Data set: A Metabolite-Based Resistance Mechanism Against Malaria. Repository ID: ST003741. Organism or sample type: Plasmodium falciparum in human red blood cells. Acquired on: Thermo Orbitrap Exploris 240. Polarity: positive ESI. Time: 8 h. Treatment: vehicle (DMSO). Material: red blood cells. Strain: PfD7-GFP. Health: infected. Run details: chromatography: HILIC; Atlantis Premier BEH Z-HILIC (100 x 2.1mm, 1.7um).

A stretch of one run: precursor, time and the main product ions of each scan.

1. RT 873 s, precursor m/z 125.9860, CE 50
strong (>30%): 41.6606 77.2236 82.2507 82.6129 84.9597 108.0445 120.7795

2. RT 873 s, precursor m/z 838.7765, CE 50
strong (>30%): 110.0712 138.1854 776.2500

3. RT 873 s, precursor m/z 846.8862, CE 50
strong (>30%): 458.8045 738.8686

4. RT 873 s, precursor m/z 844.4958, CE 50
strong (>30%): 679.3251

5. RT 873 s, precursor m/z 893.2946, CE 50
strong (>30%): 465.3959 888.8242 891.5987

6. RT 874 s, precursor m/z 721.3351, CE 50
strong (>30%): 432.2038 713.2538

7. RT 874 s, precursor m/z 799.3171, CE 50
strong (>30%): 630.6918

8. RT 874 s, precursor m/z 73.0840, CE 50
strong (>30%): 73.0840
weak (<5%): 51.2258 62.2188

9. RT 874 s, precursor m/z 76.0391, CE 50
strong (>30%): 40.3998 76.0393

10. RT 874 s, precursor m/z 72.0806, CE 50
strong (>30%): 72.0807
weak (<5%): 55.0539

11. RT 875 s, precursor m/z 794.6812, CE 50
strong (>30%): 83.8337 88.2700 114.2253 188.7462 219.1878

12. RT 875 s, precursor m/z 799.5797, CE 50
strong (>30%): 401.3173 414.1180 440.5507 465.0993 560.9575 573.9812 577.9757 591.8397 610.3278 640.0981 743.0072

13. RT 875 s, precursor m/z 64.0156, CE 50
strong (>30%): 43.8282 51.6932 53.5247 57.4861

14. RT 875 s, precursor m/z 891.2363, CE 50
strong (>30%): 524.2482 527.2819 553.3088 654.3582 677.4348 749.4398 767.4487 768.4459 773.4413 773.9186 813.4003 842.4769 866.5052 884.7064 888.4879
medium (5-30%): 514.2759 536.2907 545.2883 637.3398

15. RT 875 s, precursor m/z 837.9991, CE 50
strong (>30%): 110.0714 157.8693 342.8792 451.9136

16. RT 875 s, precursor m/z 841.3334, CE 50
strong (>30%): 538.2355 553.3066 637.3393 654.3599 655.3610 693.3820 767.4471 768.4446 772.4218 773.4216 831.4609
medium (5-30%): 441.1888 459.2565 467.1863 497.2123 546.2582 554.3122 601.6630 607.3571 635.3364 726.4009 775.4225 781.4158 791.4204

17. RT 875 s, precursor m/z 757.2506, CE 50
strong (>30%): 471.2469 654.3573 754.0883

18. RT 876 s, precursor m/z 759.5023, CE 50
strong (>30%): 695.4658

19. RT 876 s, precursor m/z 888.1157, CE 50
strong (>30%): 110.0716 120.0808 292.7975 416.8894 539.5865

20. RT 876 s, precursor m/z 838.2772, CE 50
strong (>30%): 106.4328 206.1047 269.6380

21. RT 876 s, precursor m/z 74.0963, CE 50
strong (>30%): 74.0964
medium (5-30%): 46.0651

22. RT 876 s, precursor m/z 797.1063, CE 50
strong (>30%): 400.1624 445.2099 466.2766 478.6846 553.3127 632.3301 636.8488 654.3582 713.4078 767.4423

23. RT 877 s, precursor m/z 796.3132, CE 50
strong (>30%): 770.6959

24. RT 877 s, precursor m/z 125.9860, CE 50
strong (>30%): 46.0465 84.9599 98.6611 108.0445

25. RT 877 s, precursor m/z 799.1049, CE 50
strong (>30%): 555.2808

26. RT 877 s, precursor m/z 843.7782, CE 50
strong (>30%): 565.3212

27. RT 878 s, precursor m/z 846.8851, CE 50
strong (>30%): 424.5500 488.5703 691.7795

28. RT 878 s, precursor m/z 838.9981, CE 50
strong (>30%): 110.0716 120.0810 250.4144 567.3841

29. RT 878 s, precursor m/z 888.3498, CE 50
strong (>30%): 94.2571 110.0718 319.7904

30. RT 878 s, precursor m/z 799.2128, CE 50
strong (>30%): 451.0824

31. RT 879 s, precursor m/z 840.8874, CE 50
strong (>30%): 484.2811 553.3121 637.3396 654.3557 712.9041 767.4451 772.4113
medium (5-30%): 524.2425 538.2225 655.3651

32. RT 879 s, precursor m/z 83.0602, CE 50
strong (>30%): 42.0338
medium (5-30%): 83.0604

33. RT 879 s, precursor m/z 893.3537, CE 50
strong (>30%): 518.2903 560.1721 811.5330

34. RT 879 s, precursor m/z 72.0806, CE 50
strong (>30%): 72.0807
weak (<5%): 55.0542

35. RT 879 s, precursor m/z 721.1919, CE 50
strong (>30%): 414.3837 429.4702 432.2892 466.2677 474.2589 558.9147 598.4822 627.3178 676.4496 677.1511 680.7143

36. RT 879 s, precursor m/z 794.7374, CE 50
strong (>30%): 92.5765 224.8680 372.1153 461.7061

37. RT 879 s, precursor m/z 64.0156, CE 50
strong (>30%): 40.1825 40.7626 40.7710 41.9326 42.3103 42.9586 43.9991 44.6661 45.0554 46.0049 46.1558 46.4725 46.9670 47.3310 47.6588 48.6939 48.7393 48.9516 49.5817 50.6113 52.6296 60.4595

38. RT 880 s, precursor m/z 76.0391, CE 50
strong (>30%): 46.0603 49.6629 64.5011

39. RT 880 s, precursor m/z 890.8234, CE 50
strong (>30%): 467.1866 553.3102 637.3285 654.3558 693.3879 726.3774 767.4396 768.4501 866.5026
medium (5-30%): 400.1664 417.2132 513.2558 538.2252 554.2877 636.3560 655.3546 656.3707 664.3544 749.4366 751.4072 772.4242 772.9245 820.4836 864.4577

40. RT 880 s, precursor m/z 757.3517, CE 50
strong (>30%): 767.4259 852.4320 974.3678 1203.8751 2528.8796 2621.0908 3198.5312
